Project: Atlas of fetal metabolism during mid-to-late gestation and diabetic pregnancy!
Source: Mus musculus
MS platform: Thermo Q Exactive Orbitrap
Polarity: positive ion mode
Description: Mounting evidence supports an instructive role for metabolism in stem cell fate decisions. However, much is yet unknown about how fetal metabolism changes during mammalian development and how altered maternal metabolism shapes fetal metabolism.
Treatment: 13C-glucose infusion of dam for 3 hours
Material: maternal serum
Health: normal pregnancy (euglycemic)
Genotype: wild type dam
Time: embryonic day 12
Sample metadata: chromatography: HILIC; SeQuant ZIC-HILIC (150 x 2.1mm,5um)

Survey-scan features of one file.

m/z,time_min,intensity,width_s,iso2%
274.9586,13.82,7.5e4,25,-
262.8875,13.82,6.3e4,25,-
279.9140,13.82,3.5e4,25,-
284.8694,13.82,2.7e4,28,-
360.9051,13.82,8.1e3,21,-
306.8512,13.82,7.5e3,21,-
325.8957,13.82,7.3e3,18,-
320.9270,13.82,6.3e3,21,-
300.8430,13.82,6.1e3,14,-
344.9276,13.82,5.1e3,14,-
163.0750,13.82,5.0e3,25,-
240.1700,13.82,4.8e3,35,-
113.0711,13.82,4.5e3,28,-
250.1795,13.82,4.2e3,42,-
212.1364,13.87,1.1e4,84,-
186.1065,13.87,1.0e4,192,-
104.0428,13.87,6.3e3,60,-
166.0973,13.87,5.7e3,196,-
118.0513,13.87,5.6e3,88,-
197.1532,13.87,5.2e3,119,-
198.1233,13.87,4.6e3,18,-
216.1592,13.87,4.6e3,67,-
286.2004,13.87,3.9e3,21,-
212.1147,13.93,1.4e4,28,-
154.9900,13.93,5.9e3,46,-
342.2012,13.93,5.9e3,78,-
207.1239,13.93,5.4e3,137,-
382.1993,13.93,5.3e3,28,-
147.0762,13.99,3.4e4,56,-
212.0149,13.99,3.3e4,28,-
212.1050,13.99,2.7e4,133,-
364.8354,13.99,2.4e4,25,-
132.0767,13.99,1.4e4,35,-
176.0916,13.99,1.3e4,251,-
400.8940,13.99,1.1e4,14,-
191.1102,13.99,7.9e3,217,-
365.2058,13.99,7.0e3,203,-
386.8169,13.99,6.9e3,17,-
182.0932,13.99,6.6e3,116,-
81.0175,13.99,5.8e3,53,-
145.9853,13.99,5.0e3,88,-
230.1745,13.99,4.6e3,25,-
337.8981,14.05,1.4e5,25,-
354.9246,14.05,9.4e4,25,-
359.8800,14.05,3.0e4,28,-
342.8535,14.05,3.0e4,25,-
184.1330,14.05,9.3e3,244,-
162.1122,14.05,8.4e3,210,-
405.8497,14.05,6.4e3,14,-
151.0864,14.05,5.5e3,25,-
321.9124,14.05,5.5e3,85,-
104.0592,14.05,4.9e3,60,-
111.0806,14.11,4.1e3,25,-
213.0941,14.17,2.2e4,270,-
332.1844,14.17,8.0e3,206,-
204.0555,14.17,7.1e3,161,-
124.0038,14.17,5.5e3,74,-
143.0701,14.17,5.1e3,67,-
342.1691,14.17,4.6e3,60,-
212.1769,14.22,3.1e4,46,-
315.1574,14.22,2.2e4,158,-
235.1169,14.22,7.0e3,196,-
421.3206,14.22,4.7e3,91,-
243.1369,14.28,5.1e3,39,-
203.0523,14.34,3.1e4,172,-
201.1120,14.34,6.6e3,203,-
95.0607,14.34,5.6e3,88,-
201.1232,14.34,5.3e3,63,-
129.1273,14.34,4.6e3,42,-
434.8908,14.40,1.7e4,28,-
417.8643,14.40,8.6e3,21,-
497.8865,14.40,6.6e3,17,-
137.9801,14.40,5.9e3,154,-
447.3455,14.40,5.9e3,193,-
180.1015,14.40,5.5e3,175,-
164.1360,14.40,4.5e3,42,-
105.0742,14.46,2.0e4,227,-
212.0514,14.46,1.0e4,88,-
180.0615,14.46,1.0e4,172,-
153.0907,14.46,7.3e3,210,-
183.0972,14.46,6.4e3,151,-
236.1121,14.46,5.8e3,196,-
112.0758,14.46,5.2e3,67,-
150.0264,14.46,4.6e3,77,-
141.0507,14.52,4.5e4,241,-
212.0558,14.52,1.7e4,42,-
212.1161,14.52,1.2e4,42,-
114.0551,14.52,6.9e3,203,-
196.0390,14.52,4.8e3,17,-
212.0809,14.57,1.3e4,157,-
212.0745,14.57,1.2e4,28,-
173.1167,14.57,7.3e3,203,-
229.1539,14.57,5.6e3,192,-
257.1524,14.64,8.5e3,67,-
195.0049,14.64,4.6e3,45,-
212.0131,14.69,4.2e4,28,-
220.9248,14.69,1.1e4,196,-
148.0965,14.69,7.0e3,206,-
312.9993,14.69,6.6e3,151,-
212.0686,14.69,5.6e3,38,-
